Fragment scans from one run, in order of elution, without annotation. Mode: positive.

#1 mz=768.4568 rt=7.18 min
Big peaks, >50%: 425.214
Mid-size peaks, 15-50%: 365.192 426.216
Small peaks, <15%: 281.134 366.195 366.241 388.191 390.206 398.261 427.224 766.424 768.452

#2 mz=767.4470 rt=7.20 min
Big peaks, >50%: 425.213
Mid-size peaks, 15-50%: 426.214 767.448
Small peaks, <15%: 281.132 365.191 366.199 366.240 367.235 390.210 424.200 427.020 427.244 428.216 765.450

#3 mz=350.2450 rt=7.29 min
Big peaks, >50%: 350.245
Small peaks, <15%: 220.142 221.147 261.143

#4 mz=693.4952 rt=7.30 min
Big peaks, >50%: 366.240
Mid-size peaks, 15-50%: 350.245 351.249 367.243
Small peaks, <15%: 368.243

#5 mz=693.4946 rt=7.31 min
Big peaks, >50%: 366.240
Mid-size peaks, 15-50%: 350.244 367.241
Small peaks, <15%: 349.235 351.248 352.251

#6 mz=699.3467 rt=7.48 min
Big peaks, >50%: 699.347
Mid-size peaks, 15-50%: 328.189 366.239
Small peaks, <15%: 164.105 187.077 190.120 235.104 316.180 337.099 360.162 362.173 367.244 394.148 395.152

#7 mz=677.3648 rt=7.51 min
Big peaks, >50%: 366.240
Mid-size peaks, 15-50%: 336.207 367.240
Small peaks, <15%: 159.080 163.055 331.223 331.303 335.129 337.108 366.304 373.233 549.252 562.260 677.363

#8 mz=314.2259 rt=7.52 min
Big peaks, >50%: 314.227
Small peaks, <15%: 95.084 100.076 123.117 196.205 232.182

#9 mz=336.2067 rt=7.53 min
Big peaks, >50%: 336.207
Small peaks, <15%: 290.251

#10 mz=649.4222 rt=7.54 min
Big peaks, >50%: 336.207
Mid-size peaks, 15-50%: 337.209 338.204
Small peaks, <15%: 339.205

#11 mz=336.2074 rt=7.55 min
Big peaks, >50%: 336.206
Small peaks, <15%: 336.158

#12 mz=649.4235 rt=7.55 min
Big peaks, >50%: 336.207
Mid-size peaks, 15-50%: 337.210 338.204
Small peaks, <15%: 339.207

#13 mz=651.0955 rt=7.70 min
Big peaks, >50%: 336.207
Mid-size peaks, 15-50%: 335.256 337.209 338.206
Small peaks, <15%: 255.190 336.133 337.104 360.237 367.236 651.094

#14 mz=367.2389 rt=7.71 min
Big peaks, >50%: 367.238
Small peaks, <15%: 156.137 172.115 179.084 181.096 325.215 327.229 365.264

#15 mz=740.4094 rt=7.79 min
Big peaks, >50%: 740.410
Mid-size peaks, 15-50%: 694.405
Small peaks, <15%: 199.150 277.168 299.195 303.147 303.200 366.242 371.162 432.197 695.403 696.409 699.384 700.392

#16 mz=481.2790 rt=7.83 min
Big peaks, >50%: 221.190
Mid-size peaks, 15-50%: 222.193 481.278
Small peaks, <15%: 109.065 109.100 123.081 133.100 145.052 179.144 207.177 209.192 223.197 277.220 319.225

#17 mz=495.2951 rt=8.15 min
Big peaks, >50%: 221.189
Mid-size peaks, 15-50%: 222.192 319.224 495.295
Small peaks, <15%: 99.044 109.102 123.081 137.133 159.065 179.107 179.142 189.163 249.224 277.216

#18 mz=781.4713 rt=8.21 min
Big peaks, >50%: 781.473
Mid-size peaks, 15-50%: 369.249 435.212
Small peaks, <15%: 131.083 162.089 173.114 184.074 232.163 242.154 264.137 436.213 453.793 779.502 779.544

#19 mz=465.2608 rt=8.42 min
Big peaks, >50%: 465.260
Small peaks, <15%: 166.082

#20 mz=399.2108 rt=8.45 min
Big peaks, >50%: 399.210
Small peaks, <15%: 106.080 156.137 159.082 165.087 173.093 191.042 230.124 243.070 296.294 328.211 364.354 381.310

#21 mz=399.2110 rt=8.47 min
Big peaks, >50%: 399.210
Small peaks, <15%: 156.140 180.085 230.125 296.301 361.178 364.356 365.360 381.325 397.262 397.309

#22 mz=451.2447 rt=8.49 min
Big peaks, >50%: 451.244
Small peaks, <15%: 448.312

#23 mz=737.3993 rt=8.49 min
Big peaks, >50%: 737.400
Small peaks, <15%: 115.077 164.105 207.090 328.189 366.240 367.244 368.204 369.199 394.146 432.197 565.360 735.389 735.517

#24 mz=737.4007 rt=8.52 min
Big peaks, >50%: 737.400
Small peaks, <15%: 164.105 174.089 175.130 288.133 300.141 328.189 329.194 366.241 368.202 394.149 396.158 432.201 735.389

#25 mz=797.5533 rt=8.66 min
Big peaks, >50%: 797.551
Mid-size peaks, 15-50%: 177.087 245.152 257.152 313.213 345.201 795.535
Small peaks, <15%: 173.117 229.119 246.153 285.180 413.267 539.358 549.357

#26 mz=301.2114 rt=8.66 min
Big peaks, >50%: 258.250 301.211
Small peaks, <15%: 125.096 201.184 238.225 240.241 257.248 259.254 276.261

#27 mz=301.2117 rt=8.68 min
Big peaks, >50%: 258.250 301.211
Mid-size peaks, 15-50%: 257.245
Small peaks, <15%: 103.075 108.086 109.098 222.234 239.237 240.237 259.252 275.255 276.263

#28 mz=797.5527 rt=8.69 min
Big peaks, >50%: 797.554
Mid-size peaks, 15-50%: 177.088 413.265
Small peaks, <15%: 117.090 229.121 245.152 257.152 287.193 313.212 329.214 345.239 395.250 414.270 795.538

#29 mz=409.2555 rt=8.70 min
Big peaks, >50%: 409.256
Small peaks, <15%: 173.095 187.095 191.107 209.079 393.317 407.213

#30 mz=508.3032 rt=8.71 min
Big peaks, >50%: 508.303
Mid-size peaks, 15-50%: 174.091
Small peaks, <15%: 113.063 198.118 217.064

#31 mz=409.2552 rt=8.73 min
Big peaks, >50%: 409.255
Small peaks, <15%: 140.055 158.073 173.096 183.178 187.097 191.107 215.147 393.321 407.193

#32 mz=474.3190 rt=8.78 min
Big peaks, >50%: 474.319
Mid-size peaks, 15-50%: 140.107
Small peaks, <15%: 141.110 152.106 162.088 206.145 234.148 252.161 274.144

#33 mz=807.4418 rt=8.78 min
Big peaks, >50%: 807.442
Mid-size peaks, 15-50%: 398.228
Small peaks, <15%: 173.119 174.089 175.131 202.119 219.098 233.179 289.201 318.111 366.240 399.236 432.200 805.449

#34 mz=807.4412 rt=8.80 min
Big peaks, >50%: 807.441
Mid-size peaks, 15-50%: 398.226
Small peaks, <15%: 165.121 173.117 175.133 184.074 202.120 366.241 380.213 384.214 385.225 399.234 505.328 607.398

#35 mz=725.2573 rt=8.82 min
Big peaks, >50%: 725.258
Small peaks, <15%: 117.090 149.022 150.027 379.267 417.216 425.313 657.196 704.275 705.271 722.423 723.449 723.512

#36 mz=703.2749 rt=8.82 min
Big peaks, >50%: 149.023 703.275
Mid-size peaks, 15-50%: 199.075 217.084 235.097 401.124
Small peaks, <15%: 150.027 218.088 297.039 383.113 385.128 402.131 469.188 617.202

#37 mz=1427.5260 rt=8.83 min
Big peaks, >50%: 725.257
Mid-size peaks, 15-50%: 726.260
Small peaks, <15%: 727.263 728.265

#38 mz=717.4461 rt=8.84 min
Big peaks, >50%: 149.023 703.272
Mid-size peaks, 15-50%: 199.075 217.086 235.097 326.191 401.121 685.417 704.272 717.447
Small peaks, <15%: 175.134 218.096 297.039 402.122

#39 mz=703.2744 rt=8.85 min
Big peaks, >50%: 149.023 703.275
Mid-size peaks, 15-50%: 199.074 217.086 235.095 401.121
Small peaks, <15%: 121.028 161.119 200.078 236.100 383.111 385.125 402.128 617.200

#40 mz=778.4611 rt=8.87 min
Big peaks, >50%: 778.460
Mid-size peaks, 15-50%: 435.210
Small peaks, <15%: 117.090 166.130 175.130 218.152 233.169 242.151 289.205 355.231 356.245 369.252 474.322 776.444

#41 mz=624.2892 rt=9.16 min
Big peaks, >50%: 622.030 624.289
Mid-size peaks, 15-50%: 503.240 504.256 535.268 545.254 546.252 564.267 565.282 573.251 574.252 605.273
Small peaks, <15%: 422.243 536.277

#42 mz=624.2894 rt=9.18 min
Big peaks, >50%: 545.254 622.028 624.290
Mid-size peaks, 15-50%: 503.242 546.257 564.274 573.248 605.275
Small peaks, <15%: 476.225 477.225 504.247 535.272 540.003 591.261

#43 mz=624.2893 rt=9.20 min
Big peaks, >50%: 622.028
Mid-size peaks, 15-50%: 477.989 545.258 546.253 573.248 624.289
Small peaks, <15%: 475.992 476.215 486.216 503.245 540.004 558.008 574.252 605.271

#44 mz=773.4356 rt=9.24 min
Big peaks, >50%: 773.436
Small peaks, <15%: 233.171 300.141 356.166 366.185 366.238 368.201 369.205 430.182 432.200 433.201 491.322 717.374 718.371

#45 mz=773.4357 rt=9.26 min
Big peaks, >50%: 773.435
Mid-size peaks, 15-50%: 368.202
Small peaks, <15%: 115.076 117.094 148.073 173.117 174.086 364.224 366.183 366.240 367.245 432.196 665.438 717.374

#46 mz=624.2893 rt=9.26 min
Big peaks, >50%: 545.255 622.029 624.289
Mid-size peaks, 15-50%: 459.213 535.266 546.259 547.261 564.271 573.250 574.262 605.273 606.269
Small peaks, <15%: 476.218 521.228

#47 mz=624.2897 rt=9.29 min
Big peaks, >50%: 622.028
Mid-size peaks, 15-50%: 545.254 624.289
Small peaks, <15%: 393.970 477.987 517.258 535.266 540.000 546.260 573.245 574.253 605.285 606.273 622.152

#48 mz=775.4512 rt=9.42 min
Big peaks, >50%: 775.451
Small peaks, <15%: 148.073 220.076 233.174 366.240 367.246 368.201 369.202 384.192 400.227 431.186 432.199 433.199 773.434

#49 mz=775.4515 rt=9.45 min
Big peaks, >50%: 775.451
Small peaks, <15%: 148.073 173.118 175.131 220.077 300.138 366.240 367.243 368.200 369.203 400.228 432.200 433.202 621.408

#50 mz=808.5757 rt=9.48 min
Big peaks, >50%: 113.061 115.074 117.092 173.118 175.133 184.071 219.156 389.246 447.294 505.333 607.398 665.441 723.487 724.479

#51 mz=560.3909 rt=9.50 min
Big peaks, >50%: 560.391
Small peaks, <15%: 171.115 317.209 326.205 401.334 523.346

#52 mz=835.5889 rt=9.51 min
Big peaks, >50%: 103.075 117.090 145.102 152.108 161.116 173.117 175.133 205.144 219.164 233.173 302.196 563.387 651.429 735.397

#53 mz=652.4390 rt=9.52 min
Big peaks, >50%: 376.231
Mid-size peaks, 15-50%: 374.215 377.234 652.440
Small peaks, <15%: 97.011 115.074 131.086 140.052 342.184 344.206 375.219 378.227 389.254 563.376

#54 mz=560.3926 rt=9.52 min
Big peaks, >50%: 560.391
Small peaks, <15%: 284.254 448.261 542.388

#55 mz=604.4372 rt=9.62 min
Big peaks, >50%: 547.272
Mid-size peaks, 15-50%: 461.233 548.273
Small peaks, <15%: 433.240 434.245 447.219 459.219 460.226 462.237 492.250 505.223 519.242 575.266 578.247

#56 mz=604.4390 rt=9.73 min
Big peaks, >50%: 547.271
Mid-size peaks, 15-50%: 376.231 461.230 548.273 601.466 604.440
Small peaks, <15%: 358.221 377.238 460.220 474.236 487.241 505.225 519.238 602.469

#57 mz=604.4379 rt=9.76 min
Big peaks, >50%: 547.270 601.465 604.437
Mid-size peaks, 15-50%: 169.100 218.102 344.200 358.216 376.232 377.237 548.277 579.282 602.470
Small peaks, <15%: 181.090 186.111

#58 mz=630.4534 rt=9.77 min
Big peaks, >50%: 376.230 630.456
Mid-size peaks, 15-50%: 377.233 628.438
Small peaks, <15%: 119.088 137.039 157.102 173.118 344.197 358.219 359.221 374.223 610.429 627.437

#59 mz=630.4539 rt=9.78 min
Big peaks, >50%: 376.232 630.455
Mid-size peaks, 15-50%: 358.220 377.234 628.437
Small peaks, <15%: 105.070 125.041 131.083 153.064 166.067 233.153 344.204 359.224 378.228

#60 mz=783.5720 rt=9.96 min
Big peaks, >50%: 393.297
Mid-size peaks, 15-50%: 394.301 413.266
Small peaks, <15%: 115.075 117.091 175.133 233.175 395.304 414.270 415.274 607.404 621.413 665.446 679.460

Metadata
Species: Cyanobacteria
Acquired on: maXis
Data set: Cyanobacteria Plate 32 33 34
Tags: cyanobacterial extracts
MassIVE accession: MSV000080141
